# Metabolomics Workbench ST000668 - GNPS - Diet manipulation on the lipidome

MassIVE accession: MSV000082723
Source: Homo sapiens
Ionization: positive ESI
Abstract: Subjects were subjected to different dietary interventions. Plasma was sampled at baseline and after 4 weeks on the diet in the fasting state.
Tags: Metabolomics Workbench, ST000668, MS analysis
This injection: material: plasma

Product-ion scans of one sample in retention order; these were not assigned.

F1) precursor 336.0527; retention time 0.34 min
peaks <- data.frame(masses = c(142.0116, 162.1089, 177.0416, 217.0853, 243.0663, 261.0710, 269.0422, 287.0606, 331.0459, 331.0631),
  heights = c(13, 14, 100, 4, 34, 9, 27, 14, 25, 27))

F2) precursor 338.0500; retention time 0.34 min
peaks <- data.frame(masses = c(71.0418, 73.0418, 142.0301, 162.1071, 177.0430, 179.0390, 234.2081, 243.0705, 287.0582, 305.0605, 331.0470, 331.0658),
  heights = c(27, 5, 5, 5, 100, 67, 3, 10, 18, 4, 19, 6))

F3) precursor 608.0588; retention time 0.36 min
peaks <- data.frame(masses = c(140.8996, 170.9515, 186.9936, 187.0033, 189.0061, 198.8591, 231.0921, 254.8488, 256.8153, 287.0534, 305.0710, 331.0475, 374.7424, 411.9684, 438.7920, 443.8694, 448.6786, 555.2642),
  heights = c(4, 13, 5, 9, 18, 14, 20, 21, 40, 6, 17, 41, 58, 100, 7, 14, 35, 39))

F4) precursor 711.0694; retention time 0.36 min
peaks <- data.frame(masses = c(136.9380, 202.9692, 218.9434, 269.0023, 284.9718, 292.8716, 299.0123, 300.9466, 331.0427, 366.9807, 374.7514, 382.9533, 411.9619, 448.9795, 464.9537, 470.9344, 530.9813, 546.9529, 546.9926, 555.2736, 607.8577, 709.2637),
  heights = c(39, 24, 31, 29, 79, 19, 36, 81, 26, 20, 17, 17, 51, 79, 45, 17, 51, 100, 18, 30, 17, 21))

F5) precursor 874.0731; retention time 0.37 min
peaks <- data.frame(masses = c(136.9412, 202.9685, 218.9420, 268.8325, 269.0007, 276.9006, 284.9711, 299.0094, 300.9460, 331.0453, 366.9754, 374.7306, 382.9435, 411.9637, 433.0033, 448.9795, 464.9507, 530.9801, 544.8521, 545.0084, 546.9507, 710.9562),
  heights = c(17, 30, 36, 14, 21, 13, 100, 23, 76, 13, 23, 18, 20, 35, 13, 43, 57, 43, 16, 13, 91, 99))

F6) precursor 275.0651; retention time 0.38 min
peaks <- data.frame(masses = c(128.0642, 141.0690, 142.0782, 149.0152, 152.0632, 153.0670, 154.0769, 155.0511, 155.0831, 156.0561, 158.0745, 169.0633, 170.0716, 185.0953, 187.0496, 231.1021, 275.0645),
  heights = c(1, 5, 1, 1, 4, 4, 4, 1, 1, 1, 1, 4, 10, 28, 1, 4, 100))

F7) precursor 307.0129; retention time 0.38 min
peaks <- data.frame(masses = c(185.0939, 231.0989, 275.0643, 291.0396, 307.0131),
  heights = c(4, 1, 44, 65, 100))

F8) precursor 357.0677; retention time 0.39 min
peaks <- data.frame(masses = c(185.0949, 275.0646, 291.0387, 307.0133, 357.0660),
  heights = c(3, 89, 43, 100, 8))

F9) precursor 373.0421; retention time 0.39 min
peaks <- data.frame(masses = c(275.0643, 291.0389, 307.0125, 357.0672, 373.0417),
  heights = c(46, 100, 31, 4, 17))

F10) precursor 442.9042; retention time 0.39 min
peaks <- data.frame(masses = c(114.8934, 275.0639, 278.8968, 291.0369, 307.0119, 373.0439, 389.0145),
  heights = c(3, 7, 3, 33, 100, 6, 12))

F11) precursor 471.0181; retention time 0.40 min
peaks <- data.frame(masses = c(275.0642, 291.0385, 307.0131, 373.0402, 389.0150, 471.0185),
  heights = c(2, 19, 100, 3, 9, 17))

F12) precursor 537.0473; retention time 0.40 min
peaks <- data.frame(masses = c(275.0647, 291.0382, 307.0129, 373.0421, 389.0149, 455.0430, 471.0181, 471.1627, 537.0444),
  heights = c(4, 23, 100, 4, 8, 6, 16, 6, 4))
